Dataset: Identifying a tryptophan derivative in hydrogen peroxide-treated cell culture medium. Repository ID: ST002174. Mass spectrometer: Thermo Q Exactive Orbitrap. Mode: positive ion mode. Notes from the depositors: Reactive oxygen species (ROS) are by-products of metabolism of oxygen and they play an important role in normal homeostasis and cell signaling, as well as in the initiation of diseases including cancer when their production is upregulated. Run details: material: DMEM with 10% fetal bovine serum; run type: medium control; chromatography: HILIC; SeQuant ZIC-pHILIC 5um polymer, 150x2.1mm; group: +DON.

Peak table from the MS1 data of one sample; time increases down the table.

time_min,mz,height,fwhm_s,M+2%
24.74,360.8899,5.9e4,21,-
24.74,115.4050,5.6e4,30,-
24.74,526.6655,5.5e4,38,-
24.77,382.9033,3.4e5,34,-
24.77,517.8637,3.2e5,36,-
24.77,209.9720,3.0e5,37,-
24.77,718.8006,2.6e5,32,-
24.77,382.8774,2.6e5,34,-
24.77,667.7909,2.6e5,26,-
24.77,896.2854,2.5e5,22,-
24.77,393.8629,1.9e5,34,-
24.77,475.8723,1.9e5,38,-
24.77,128.9007,1.9e5,36,-
24.77,297.0118,1.5e5,14,-
24.77,907.7764,1.4e5,28,-
24.77,656.8323,1.4e5,30,-
24.77,318.7975,1.4e5,39,-
24.77,319.0044,1.3e5,14,-
24.77,572.8185,1.2e5,26,-
24.77,340.7685,1.2e5,38,-
24.77,921.7096,1.2e5,23,-
24.77,560.3564,1.2e5,34,-
24.77,128.7762,1.0e5,35,-
24.77,380.7665,9.1e4,38,-
24.77,360.8768,8.7e4,36,-
24.77,128.9699,8.5e4,34,-
24.77,128.9353,7.0e4,29,-
24.77,918.2659,6.7e4,24,-
24.77,548.6322,5.8e4,16,-
24.77,212.9914,5.2e4,37,-
24.77,81.3416,4.9e4,37,-
24.80,274.9930,2.5e5,20,-
24.80,128.9287,1.2e5,33,-
24.80,128.9321,8.9e4,32,-
24.80,877.7469,7.5e4,30,-
24.80,214.9394,6.7e4,25,-
24.84,461.6206,6.9e4,37,-
24.84,527.1040,6.2e4,17,-
24.84,433.8814,5.7e4,25,-
24.84,319.8944,5.5e4,15,-
24.84,157.0800,4.5e4,8,-
24.86,435.8541,2.6e5,33,-
24.86,129.0068,2.0e5,15,-
24.86,92.0374,9.3e4,115,-
24.86,128.9744,8.2e4,17,-
24.86,133.8425,6.5e4,37,-
24.86,129.0558,6.4e4,20,-
24.86,129.3601,6.1e4,8,-
24.89,444.8723,1.1e5,36,-
24.89,529.3560,7.8e4,25,-
24.89,128.8512,6.3e4,7,-
24.92,628.3166,4.7e4,16,-
24.92,129.9301,3.2e4,11,-
24.96,258.9356,8.6e4,13,-
24.96,308.8847,8.5e4,21,-
24.96,583.2754,7.5e4,33,-
24.96,213.0976,6.2e4,9,-
24.96,398.8713,4.1e4,13,-
24.96,204.2257,3.1e4,22,-
24.99,292.9072,1.2e5,23,-
24.99,358.8788,1.0e5,20,-
24.99,180.9634,1.0e5,22,-
24.99,374.8562,5.7e4,17,-
24.99,185.1267,5.7e4,35,-
24.99,192.9641,5.5e4,15,-
24.99,270.8838,4.9e4,20,-
24.99,125.0823,4.9e4,22,-
24.99,186.9114,3.8e4,10,-
24.99,226.9037,3.6e4,9,-
24.99,123.0554,3.6e4,6,-
25.01,256.0581,1.2e5,23,-
25.01,312.9064,8.0e4,21,-
25.01,296.0506,5.9e4,30,-
25.01,378.8779,5.8e4,24,-
25.01,152.9718,5.4e4,18,-
25.01,324.9072,4.1e4,16,-
25.01,302.9253,3.3e4,9,-
25.03,286.9271,4.9e4,17,-
25.05,166.9745,8.4e4,24,-
25.05,206.9426,7.0e4,24,-
25.05,235.0795,5.5e4,31,-
25.05,347.6707,4.7e4,23,-
25.07,186.9435,2.4e5,21,-
25.07,268.8923,1.8e5,23,-
25.07,162.9287,1.5e5,21,-
25.07,226.9357,1.2e5,17,-
25.07,164.9201,7.9e4,22,-
25.07,250.9322,4.3e4,20,-
25.07,164.9295,3.6e4,16,-
25.07,103.9556,3.4e4,19,-
25.09,202.9209,2.3e5,22,-
25.09,120.9724,1.4e5,22,-
25.09,601.2858,7.3e4,26,-
25.09,203.9550,7.0e4,19,-
25.11,140.9712,2.7e5,18,-
25.11,112.9800,1.4e5,17,-
25.11,204.9123,6.0e4,21,-
25.11,142.9384,4.6e4,19,-
25.13,124.0410,3.6e4,13,-
25.13,236.0719,3.6e4,26,-
25.15,139.0500,5.2e4,16,-
25.17,96.9578,8.9e4,21,-
25.17,136.9496,5.9e4,19,-
25.17,175.1185,5.0e4,44,-
25.19,128.9804,2.4e5,8,-
25.24,122.0065,1.1e5,24,-
25.26,137.9837,1.2e5,21,-
25.26,406.1881,6.5e4,18,-
25.31,124.0412,5.7e4,24,-
25.31,84.9118,4.2e4,15,-
25.33,542.8566,3.1e4,8,-
25.35,290.8833,9.9e4,10,-
25.35,312.8911,7.0e4,10,-
25.35,334.8730,6.9e4,8,-
25.35,139.0501,5.7e4,36,-
25.35,356.8550,4.7e4,10,-
25.35,396.8735,4.5e4,10,-
25.38,184.9197,3.1e5,11,-
25.38,250.8911,2.6e5,10,-
25.40,306.8572,6.9e4,9,-
25.40,218.8949,5.0e4,12,-
25.40,350.8470,4.2e4,9,-
25.40,202.9176,3.8e4,9,-
25.40,372.8290,3.4e4,9,-
25.40,412.8474,3.2e4,9,-
25.42,266.8648,2.0e5,10,-
25.42,328.8650,5.1e4,10,-
25.45,322.8311,5.3e4,10,-
25.45,366.8208,4.0e4,12,-
25.47,200.8934,3.1e5,17,-
25.47,344.8389,6.0e4,24,-
25.47,284.8367,3.8e4,24,-
25.50,282.8387,1.9e5,27,-
25.50,444.7952,3.7e4,42,-
25.52,80.9544,1.2e5,32,-
25.52,362.1798,5.0e4,218,-
25.52,382.7948,4.3e4,40,-
25.52,338.8049,4.1e4,40,-
25.52,606.7518,3.7e4,37,-
25.55,122.9456,5.6e4,33,-
25.57,94.9465,9.4e4,13,-
25.57,160.8636,5.1e4,17,-
25.60,218.8652,7.4e4,29,-
25.62,298.8126,3.0e5,30,-
25.62,322.8569,5.8e4,29,-
25.62,660.6817,3.6e4,28,-
25.62,362.8109,3.2e4,29,-
25.65,260.8568,1.7e5,28,-
25.65,252.0484,7.6e4,29,-
25.65,438.7872,5.4e4,23,-
25.65,378.7848,5.3e4,23,-
25.65,112.9315,4.8e4,35,-
25.65,140.9174,4.0e4,25,-
25.65,262.8548,3.2e4,29,-
25.67,243.9799,2.0e5,32,-
25.67,338.8309,1.2e5,22,-
25.67,176.8318,9.3e4,11,-
25.67,176.9166,6.4e4,10,-
25.67,250.8424,5.7e4,32,-
25.69,234.8390,6.9e4,19,-
25.69,79.9903,6.8e4,32,-
25.69,234.8651,5.0e4,32,-
25.69,398.7686,4.4e4,29,-
25.71,276.8307,3.8e5,19,-
25.71,232.8411,3.0e5,19,-
25.71,314.7864,2.2e5,22,-
25.71,94.9469,1.4e5,11,-
25.71,360.8127,1.1e5,30,-
25.71,180.8711,1.1e5,19,-
25.71,198.9222,9.9e4,33,-
25.71,278.8288,9.7e4,20,-
25.71,300.8106,8.2e4,30,-
25.71,316.7846,7.6e4,20,-
25.71,460.7690,6.5e4,29,-
25.71,476.7430,6.1e4,23,-
25.71,288.0058,6.0e4,35,-
25.71,354.7788,5.6e4,30,-
25.71,622.7259,5.1e4,29,-
25.71,160.9376,4.9e4,17,-
25.71,638.6996,4.4e4,19,-
25.71,414.7425,4.3e4,22,-
25.71,370.7527,3.5e4,23,-
25.73,138.9193,3.7e5,23,-
25.73,376.7867,1.7e5,22,-
25.73,153.9575,5.2e4,37,-
25.73,238.8749,4.4e4,19,-
25.73,340.8289,4.2e4,29,-
25.73,538.7436,3.3e4,23,-
25.73,254.8641,3.2e4,25,-
25.76,194.8764,1.2e5,28,-
25.76,94.9135,1.2e5,8,-
25.76,176.8330,7.8e4,8,-
25.76,172.9191,7.1e4,26,-
25.76,98.9263,4.4e4,19,-
25.76,212.1516,4.0e4,20,-
25.76,160.8646,4.0e4,20,-
25.76,212.0395,4.0e4,14,-
25.78,152.9198,5.6e4,29,-
25.80,522.7697,3.2e4,32,-
25.82,94.9130,9.5e4,8,-
